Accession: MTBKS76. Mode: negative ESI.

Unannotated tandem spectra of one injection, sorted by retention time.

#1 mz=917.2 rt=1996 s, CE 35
strong (>30%): 741.1
medium (5-30%): 723.1 724.1 742.1 755.1
weak (<5%): 756.2

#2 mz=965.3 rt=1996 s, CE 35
strong (>30%): 741.1 742.1
medium (5-30%): 609.2 723.1 724.1 903.2 904.1 905.1 906.2 947.1 948.2
weak (<5%): 301.1 610.1 663.2 823.2

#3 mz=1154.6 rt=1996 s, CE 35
strong (>30%): 1108.3
medium (5-30%): 1048.3 1106.4 1107.6

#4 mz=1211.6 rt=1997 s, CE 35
strong (>30%): 1049.3 1050.3
medium (5-30%): 887.3 888.3 917.3
weak (<5%): 755.3 918.4 1047.4 1079.3 1080.4

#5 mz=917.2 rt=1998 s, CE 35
strong (>30%): 741.1 742.1
medium (5-30%): 723.1 755.1
weak (<5%): 724.1

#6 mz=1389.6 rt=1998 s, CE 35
strong (>30%): 1063.4 1064.6 1065.2 1367.7 1368.6
medium (5-30%): 1045.3 1046.2 1047.1 1166.0 1168.2 1225.4 1228.3 1255.3 1257.4 1347.0 1348.7 1369.5 1372.2

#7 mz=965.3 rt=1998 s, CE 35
strong (>30%): 741.1 742.0
medium (5-30%): 609.1 723.0 724.1 903.1 904.1 905.1 906.2 947.1 948.2
weak (<5%): 301.1 610.2 663.1 823.1

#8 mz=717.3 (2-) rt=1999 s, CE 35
strong (>30%): 671.0 694.2 1343.4 1344.4
medium (5-30%): 671.8

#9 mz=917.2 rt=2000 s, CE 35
strong (>30%): 741.1 742.1
medium (5-30%): 723.0 724.1 755.2

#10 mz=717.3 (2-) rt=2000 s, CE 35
strong (>30%): 671.1 694.0 694.6 1343.3 1344.3
medium (5-30%): 671.8
weak (<5%): 649.0 693.4

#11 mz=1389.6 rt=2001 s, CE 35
strong (>30%): 1045.3 1063.4 1065.3 1066.3 1367.5 1368.5
medium (5-30%): 931.4 995.9 1046.7 1047.6 1048.4 1225.2 1255.3 1257.6 1342.3 1352.8 1369.3 1371.4

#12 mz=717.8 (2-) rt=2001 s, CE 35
strong (>30%): 694.3 1343.3 1344.4
medium (5-30%): 671.2 672.0 695.2 1345.4
weak (<5%): 670.3 693.5

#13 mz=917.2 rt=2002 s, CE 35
strong (>30%): 741.1 742.1
medium (5-30%): 723.1 755.1
weak (<5%): 724.1

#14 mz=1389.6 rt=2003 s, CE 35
strong (>30%): 1047.4 1065.4 1367.5 1368.4 1369.2 1371.7
medium (5-30%): 915.5 1063.3 1064.3 1166.3 1168.3 1224.4 1225.7 1253.7 1257.1 1343.3 1352.7 1355.5

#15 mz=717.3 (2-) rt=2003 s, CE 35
strong (>30%): 694.2 1343.3 1344.3
medium (5-30%): 671.1 671.7
weak (<5%): 649.2 695.3

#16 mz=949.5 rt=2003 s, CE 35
strong (>30%): 787.3 788.3
medium (5-30%): 607.2 741.0 742.1 751.3 752.3 769.4 770.5 913.3 931.2 932.4
weak (<5%): 571.2 625.3 626.3 723.1 743.0 755.1

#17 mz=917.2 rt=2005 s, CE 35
strong (>30%): 741.1 742.1
medium (5-30%): 723.1 755.1
weak (<5%): 724.0 756.1

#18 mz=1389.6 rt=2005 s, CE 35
strong (>30%): 915.3 1047.5 1065.4 1367.4 1369.4
medium (5-30%): 932.2 934.3 1048.4 1064.5 1225.4 1256.6 1257.5 1267.1 1342.3 1348.2 1351.3 1370.5 1371.4

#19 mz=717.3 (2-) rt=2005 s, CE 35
strong (>30%): 671.4 694.3 1343.4
medium (5-30%): 670.1 1344.5
weak (<5%): 649.2 650.2 673.2 693.4 698.7 1341.3 1342.7 1345.5

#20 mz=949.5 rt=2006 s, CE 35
strong (>30%): 741.1 787.4 788.4
medium (5-30%): 607.2 723.1 742.0 743.2 751.3 752.3 769.2 913.5 931.3 932.1
weak (<5%): 625.4 770.2 902.8 914.3 930.4

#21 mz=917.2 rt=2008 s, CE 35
strong (>30%): 741.1 742.1
medium (5-30%): 723.1 724.1 755.1

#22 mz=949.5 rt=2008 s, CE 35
strong (>30%): 741.1 787.3 788.5
medium (5-30%): 607.3 625.3 723.1 742.1 751.3 752.5 769.3 770.3 913.4 931.4 932.4
weak (<5%): 724.0 743.1 901.8 914.6

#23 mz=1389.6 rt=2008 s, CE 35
strong (>30%): 1047.2 1048.5 1065.1 1066.3 1225.3 1342.3 1361.0 1369.6 1370.6
medium (5-30%): 931.4 935.1 1167.3 1227.5 1258.3 1320.2 1361.8 1366.4 1367.8

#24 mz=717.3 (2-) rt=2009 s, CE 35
strong (>30%): 671.1 671.8 694.0 694.7 1343.4
medium (5-30%): 649.1 669.9 673.1 693.1 695.3 1341.4 1342.8 1344.6 1345.4
weak (<5%): 650.7 665.5 685.5 1340.7

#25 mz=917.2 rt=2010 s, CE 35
strong (>30%): 741.1
medium (5-30%): 723.1 742.0 755.1
weak (<5%): 724.1

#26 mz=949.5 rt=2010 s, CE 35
strong (>30%): 787.3 788.3
medium (5-30%): 607.3 741.0 742.1 751.3 752.2 769.3 913.3 931.3 932.4
weak (<5%): 571.3 608.3 625.4 723.1 770.3 914.1

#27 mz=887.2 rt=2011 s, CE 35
strong (>30%): 741.1 742.1
medium (5-30%): 723.1
weak (<5%): 724.1

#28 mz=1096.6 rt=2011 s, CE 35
strong (>30%): 1048.3 1049.7 1050.3
weak (<5%): 935.3 1077.0

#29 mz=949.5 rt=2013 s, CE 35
strong (>30%): 787.4 788.4
medium (5-30%): 607.2 625.5 741.1 751.3 752.4 769.3 913.3 931.4 932.4
weak (<5%): 571.4 608.2 742.2 770.3 914.4

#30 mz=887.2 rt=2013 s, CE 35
strong (>30%): 741.1 742.1
medium (5-30%): 723.1
weak (<5%): 724.2
